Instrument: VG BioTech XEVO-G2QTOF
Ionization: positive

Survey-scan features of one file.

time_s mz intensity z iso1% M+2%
26 97.971 5.6e1 - - -
56 381.079 1.7e3 - - -
59 382.079 2.5e2 - - -
74 130.122 3.8e2 - - -
77 132.138 6.7e2 - - -
86 140.106 4.4e1 - - -
87 198.147 1.3e2 - - -
88 198.152 1.0e2 - - -
90 198.149 9.9e1 - - -
100 70.065 6.7e1 - - -
115 126.127 8.1e1 - - -
115 202.181 2.0e3 1 20 -
115 202.179 2.3e3 1 17 -
115 84.079 1.0e2 - - -
116 142.122 3.5e2 - - -
116 184.171 9.5e1 - - -
123 119.050 3.1e2 - - -
123 151.075 9.7e2 - - -
123 91.053 3.5e2 - - -
130 163.039 9.8e2 1 10 -
130 145.028 4.4e2 - - -
130 117.033 3.4e2 - - -
131 135.042 3.1e2 - - -
131 145.025 2.9e2 - - -
131 89.038 2.3e2 - - -
137 120.080 4.6e2 - - -
145 107.048 6.9e1 - - -
146 89.039 1.8e2 - - -
146 235.116 1.2e2 - - -
146 163.038 2.2e3 1 13 -
146 251.139 2.0e3 1 10 -
146 145.029 5.0e2 - - -
146 135.043 3.4e2 - - -
146 72.080 1.6e2 - - -
146 252.148 1.4e2 - - -
146 79.053 5.5e1 - - -
147 252.139 3.0e2 - - -
147 89.106 2.9e2 - - -
147 145.019 1.2e2 - - -
147 234.113 5.3e2 - - -
